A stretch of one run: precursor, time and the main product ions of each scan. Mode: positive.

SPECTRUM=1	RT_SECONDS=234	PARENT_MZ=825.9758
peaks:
107.0900	0.088
193.1219	0.098
242.9450	0.103
249.9040	0.118
263.9112	0.091
263.9385	0.162
266.8652	0.091
282.9968	0.120
287.0376	0.103
310.8954	0.100
315.8928	0.201
319.1670	0.154
337.1064	0.130
351.2265	0.127
357.9120	0.189
371.0880	0.162
377.2292	0.103
445.2223	0.091
471.8760	0.088
482.1687	0.147
496.9388	0.100
525.3084	0.096
541.2222	0.083
579.9562	0.179
583.9197	0.086
693.8889	0.098
693.9408	0.238
695.8797	0.120
696.0048	0.103
703.4406	0.115
753.3254	0.083
790.0218	0.088
821.9397	0.100
822.0187	0.083
823.4851	0.098
825.9785	1.000

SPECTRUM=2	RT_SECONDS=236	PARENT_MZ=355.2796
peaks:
123.1049	0.243
185.0952	0.073
195.0944	0.161
215.0526	0.044
222.0447	0.104
231.1669	0.120
233.0791	0.353
241.0145	0.214
246.0124	0.199
280.8654	0.035
293.1550	0.136
303.1809	0.098
305.1377	0.107
319.2178	0.126
329.6879	0.073
331.1663	0.183
333.0485	0.104
353.1775	0.104
355.2797	1.000

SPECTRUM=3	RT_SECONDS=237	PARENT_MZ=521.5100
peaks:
191.0758	0.178
229.9023	0.237
233.0669	0.194
235.0831	0.233
247.0882	0.130
247.1828	0.087
247.9295	0.119
249.0415	0.115
251.0760	0.221
252.0829	0.206
255.0547	0.170
257.0837	0.138
283.1614	0.166
285.0742	0.119
291.0663	0.209
299.8925	0.111
302.8858	0.087
303.1780	0.186
304.9294	0.130
306.0723	0.186
307.1774	0.253
319.1848	0.154
324.8849	0.285
337.1064	1.000
338.0843	0.273
339.9305	0.186
358.2314	0.217
359.9633	0.237
365.1328	0.648
383.9217	0.154
405.9696	0.142
434.9317	0.119
451.9594	0.170
478.3539	0.095
489.8877	0.130
502.1873	0.150

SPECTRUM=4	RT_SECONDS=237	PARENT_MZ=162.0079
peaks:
101.0917	0.576
105.0307	1.000

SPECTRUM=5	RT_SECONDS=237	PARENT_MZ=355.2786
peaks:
139.0980	0.047
163.0520	0.150
188.1916	0.082
189.1518	0.240
271.0786	0.219
275.1389	0.155
294.9789	0.223
295.1814	0.167
314.0685	0.124
331.1628	0.103
355.2802	1.000

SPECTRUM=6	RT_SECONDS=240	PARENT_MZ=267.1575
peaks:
81.0699	0.602
99.1239	1.000
135.1211	0.545
160.9868	0.978
163.0724	0.477
165.0824	0.227
205.0347	0.523
215.0614	0.534
215.1704	0.443
243.0661	0.466
245.0429	0.432
245.8892	0.193
249.1581	0.989
250.1771	0.432
259.0443	0.545
265.1012	0.591
265.1583	0.364
265.2333	0.523
265.2506	0.364

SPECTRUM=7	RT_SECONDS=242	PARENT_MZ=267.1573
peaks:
125.0907	1.000
125.1321	0.803
175.1490	0.727
176.9712	0.606
218.0882	0.515
230.9920	0.742
239.2634	0.167
247.0691	0.576
247.2450	0.788
249.1522	0.591
251.1687	0.424

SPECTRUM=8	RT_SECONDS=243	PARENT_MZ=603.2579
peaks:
129.1137	0.062
160.9871	0.106
177.0239	0.114
209.1298	0.083
233.0810	0.149
253.0654	0.091
261.0523	0.151
261.0973	0.438
265.1515	0.095
307.1379	0.151
317.9150	0.108
321.2024	0.149
337.0425	0.143
337.0954	0.286
339.2181	0.114
340.2321	0.050
350.1212	0.056
362.2275	0.122
365.0288	0.081
365.0627	0.079
365.1352	1.000
366.1283	0.434
388.8657	0.037
389.1291	0.100
394.1850	0.110
408.0600	0.066
408.9949	0.112
409.0430	0.083
410.0476	0.106
433.9998	0.100
523.1959	0.068
523.5377	0.023
525.3766	0.027
565.9638	0.050
569.1853	0.064

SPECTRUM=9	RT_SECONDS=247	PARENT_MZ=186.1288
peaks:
100.0253	0.467
107.0544	0.277
118.0610	0.343
140.0971	0.314
151.1128	0.314
163.0969	1.000
170.0498	0.555
181.1285	0.467
183.1360	0.241

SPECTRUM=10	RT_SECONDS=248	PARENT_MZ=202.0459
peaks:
87.0305	0.150
109.1022	0.228
167.0643	0.106
174.0573	0.141
202.0452	1.000

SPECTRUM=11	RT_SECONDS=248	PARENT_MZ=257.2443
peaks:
85.1056	0.232
95.0885	0.264
105.0364	0.218
111.0754	0.309
154.0834	0.205
163.0700	0.568
177.1399	0.164
181.1682	0.182
205.1215	0.177
233.0414	0.295
247.0853	0.200
249.9268	0.068
257.2474	1.000

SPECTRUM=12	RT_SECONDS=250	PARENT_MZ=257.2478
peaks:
105.0325	0.645
125.0652	0.772
145.9669	0.304
163.0631	0.354
164.0881	1.000
235.0993	0.595
240.1227	0.898
247.0862	0.392

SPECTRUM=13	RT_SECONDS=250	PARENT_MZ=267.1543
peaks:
95.0850	0.150
119.0886	0.043
138.0657	0.209
147.0878	0.161
176.9987	0.154
197.1262	0.276
233.0733	0.209
248.1192	0.134
249.1112	0.197
249.1451	0.157
267.1530	1.000

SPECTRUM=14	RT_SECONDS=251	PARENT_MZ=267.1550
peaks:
124.0749	0.923
127.1132	0.461
129.1248	0.538
135.1207	0.654
167.1008	0.461
209.1703	0.404
231.1942	0.750
233.2840	0.269
237.0895	1.000
243.0301	0.865
249.1407	0.846
251.2035	0.423
261.0916	0.615

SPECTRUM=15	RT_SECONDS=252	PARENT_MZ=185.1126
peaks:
93.0388	0.098
96.0857	0.128
121.0569	0.126
129.0645	0.098
161.0925	0.083
163.1179	0.108
164.1256	0.092
167.0813	0.132
167.1114	0.073
168.0530	0.077
170.0496	0.094
171.0860	0.102
179.9895	0.106
181.0076	0.079
181.0254	0.145
185.1157	1.000

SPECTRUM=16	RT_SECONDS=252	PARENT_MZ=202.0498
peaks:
162.0640	0.949
179.0244	0.308
183.0979	0.385
185.0741	1.000

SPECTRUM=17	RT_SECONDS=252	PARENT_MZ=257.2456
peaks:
131.0854	0.183
163.0650	0.378
181.1187	0.041
202.1798	0.150
215.1972	0.277
233.0499	0.124
239.1295	0.214
257.2444	1.000

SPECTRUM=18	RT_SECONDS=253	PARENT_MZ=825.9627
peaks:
141.0816	0.084
180.9295	0.147
244.9109	0.187
247.9037	0.082
263.9065	0.276
265.8692	0.122
272.9309	0.086
283.1253	0.185
297.0994	0.068
339.2305	0.119
340.9756	0.044
346.0171	0.033
355.8692	0.098
357.9097	0.054
358.8806	0.077
411.8919	0.061
502.9811	0.082
515.1880	0.042
539.2006	0.098
559.9208	0.135
563.9095	0.049
581.8483	0.119
581.9265	0.084
582.9396	0.117
606.0649	0.100
693.9167	0.161
693.9625	0.135
711.5179	0.049
730.2581	0.026
764.1878	0.124
821.9720	0.112
823.0096	0.075
824.1685	0.098
824.2977	0.077
825.9633	1.000

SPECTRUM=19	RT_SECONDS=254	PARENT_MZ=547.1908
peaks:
233.0756	0.137
337.0240	0.052
337.1034	1.000
338.0425	0.023
338.1065	0.242

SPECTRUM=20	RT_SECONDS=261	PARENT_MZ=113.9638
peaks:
85.0524	0.836
96.0794	1.000

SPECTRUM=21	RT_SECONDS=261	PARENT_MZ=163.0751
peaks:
105.0013	0.061
105.0321	0.187
109.1073	0.072
163.0725	1.000

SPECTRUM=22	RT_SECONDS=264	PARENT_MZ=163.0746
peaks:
105.0100	0.033
105.0309	0.412
106.0399	0.099
107.0743	0.086
163.0723	1.000

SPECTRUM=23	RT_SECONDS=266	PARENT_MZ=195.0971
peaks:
159.0901	0.040
175.9759	0.126
176.1077	0.082
195.0995	1.000

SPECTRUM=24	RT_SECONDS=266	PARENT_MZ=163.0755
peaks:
105.0358	0.385
163.0747	1.000

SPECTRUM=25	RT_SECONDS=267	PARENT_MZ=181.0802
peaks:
85.0993	0.198
131.9765	0.135
139.0533	0.139
153.9847	0.150
159.9448	0.190
159.9666	0.231
163.0691	0.223
165.0895	0.201
181.0829	1.000

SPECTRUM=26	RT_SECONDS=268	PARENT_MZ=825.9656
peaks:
133.0936	0.458
171.9541	1.000
181.0887	0.625
230.8780	0.486
244.8689	0.528
247.9303	0.681
250.8790	0.945
263.8787	0.695
284.2322	0.625
320.0074	0.556
332.8820	0.806
335.1523	0.653
337.0908	0.820
338.1195	0.486
339.8963	0.611
341.0259	0.556
375.7712	0.458
387.9446	0.709
411.9357	0.750
427.1821	0.917
427.8975	0.556
447.8687	0.862
449.9354	0.875
469.9070	0.500
486.9694	0.542
515.0092	0.458
533.3018	0.486
577.0323	0.598
579.9128	0.542
589.2479	0.556
652.3130	0.611
695.9161	0.542
757.1546	0.820
773.1785	0.500
822.0542	0.917
822.9913	0.862

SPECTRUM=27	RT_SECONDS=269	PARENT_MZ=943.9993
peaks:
159.0789	0.075
218.8016	0.031
227.1133	0.063
291.1578	0.044
312.9698	0.031
357.2300	0.108
372.1991	0.082
373.0023	0.063
383.0257	0.049
407.0008	0.092
412.2423	0.101
423.2274	0.098
452.9844	0.059
467.9947	0.038
491.2909	0.063
529.2261	0.047
554.7581	0.058
566.9453	0.033
621.9140	0.070
630.0330	0.084
630.9272	0.072
632.1506	0.110
633.3060	0.073
638.3104	0.065
645.4271	0.096
656.7642	0.038
663.3232	0.052
665.1848	0.070
679.0410	0.063
684.5881	0.096
734.1334	0.035
803.1318	0.033
863.1078	0.038
930.6562	0.028
943.9932	1.000

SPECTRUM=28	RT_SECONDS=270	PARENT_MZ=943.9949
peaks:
122.0949	0.096
233.0499	0.067
251.0312	0.059
304.0706	0.067
315.1779	0.042
337.0944	0.098
343.2735	0.034
387.9202	0.034
410.9741	0.096
425.0042	0.067
442.2124	0.098
468.0777	0.054
503.8521	0.033
550.0233	0.055
552.0739	0.071
552.2971	0.078
555.2619	0.046
625.0676	0.038
625.1988	0.061
634.2725	0.080
643.0218	0.073
665.2356	0.094
675.0026	0.094
713.2530	0.054
746.1556	0.044
753.1900	0.078
777.7632	0.040
781.1912	0.021
785.3779	0.023
903.1262	0.021
931.2844	0.044
937.7827	0.040
944.0067	1.000

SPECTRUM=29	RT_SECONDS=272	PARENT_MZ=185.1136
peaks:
105.0566	0.124
120.0545	0.158
125.0965	0.126
126.0438	0.126
143.9505	0.122
148.1233	0.088
156.1006	0.135
165.1126	0.090
177.9720	0.106
185.1122	1.000

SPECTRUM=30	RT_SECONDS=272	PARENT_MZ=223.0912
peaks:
114.9858	0.453
125.9603	1.000
177.9619	0.656
194.1341	0.281
201.9736	0.703
207.1087	0.938

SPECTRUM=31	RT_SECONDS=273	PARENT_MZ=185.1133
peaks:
116.0077	0.579
124.0675	0.547
161.9623	0.568
162.0487	0.179
163.1161	1.000
167.0971	0.474
167.1408	0.495
181.0346	0.358

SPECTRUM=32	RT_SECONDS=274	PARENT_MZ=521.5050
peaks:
125.9833	0.101
131.0582	0.206
160.9077	0.206
211.0583	0.098
225.0818	0.245
229.0763	0.182
229.9278	0.192
248.9008	0.192
248.9723	0.122
261.1095	0.196
265.2565	0.112
283.1451	0.136
287.0542	0.185
289.1429	0.178
317.9179	0.115
319.9341	0.210
337.1066	1.000
337.1748	0.112
338.0544	0.143
338.0884	0.210
340.2062	0.178
352.9718	0.154
364.9962	0.224
365.1077	0.161
373.8758	0.136
377.8708	0.185
453.9164	0.136
460.2940	0.119
479.9241	0.122
480.4325	0.136
480.4671	0.168
498.0506	0.115
498.4789	0.360
501.9512	0.094
507.4869	0.395
519.1655	0.182

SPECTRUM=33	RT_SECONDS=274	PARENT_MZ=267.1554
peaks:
96.1051	0.060
111.1150	0.161
135.0867	0.221
146.0964	0.144
149.0979	0.124
154.1314	0.164
220.9977	0.158
227.0404	0.081
231.1920	0.037
233.0640	0.158
248.1398	0.151
249.0350	0.131
249.0601	0.161
249.1590	0.346
251.2014	0.148
265.2581	0.269
267.1558	1.000

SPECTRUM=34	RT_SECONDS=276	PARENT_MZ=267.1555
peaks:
106.0392	0.818
152.1116	0.637
170.1174	1.000
179.1063	0.258
233.0516	0.727
249.1344	0.546
249.1678	0.833
265.1061	0.560
265.2506	0.818

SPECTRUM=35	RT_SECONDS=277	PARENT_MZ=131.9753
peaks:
86.0990	1.000
122.0226	0.653

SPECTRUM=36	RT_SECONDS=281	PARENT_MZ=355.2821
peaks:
181.0686	0.174
224.0480	0.043
265.2464	0.059
303.1825	0.134
308.1093	0.223
313.3064	0.105
353.2583	0.105
355.2791	1.000

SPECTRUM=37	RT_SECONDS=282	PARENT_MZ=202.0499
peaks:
87.9671	0.044
105.0697	0.038
109.1010	0.128
195.0728	0.087
200.1689	0.089
202.0471	1.000

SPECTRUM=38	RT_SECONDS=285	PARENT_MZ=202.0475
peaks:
115.0740	0.109
120.8785	0.098
141.0319	0.160
160.9643	0.133
164.8726	0.087
169.0833	0.125
202.0471	1.000

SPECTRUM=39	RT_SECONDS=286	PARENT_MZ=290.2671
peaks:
134.1009	0.062
208.7989	0.054
239.0612	0.100
242.2501	0.113
243.2203	0.083
251.1329	0.087
290.2671	1.000

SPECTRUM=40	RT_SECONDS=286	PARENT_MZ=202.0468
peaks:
184.1388	0.094
184.9322	0.048
193.0034	0.048
196.9372	0.166
202.0466	1.000

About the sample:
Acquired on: maXis
Study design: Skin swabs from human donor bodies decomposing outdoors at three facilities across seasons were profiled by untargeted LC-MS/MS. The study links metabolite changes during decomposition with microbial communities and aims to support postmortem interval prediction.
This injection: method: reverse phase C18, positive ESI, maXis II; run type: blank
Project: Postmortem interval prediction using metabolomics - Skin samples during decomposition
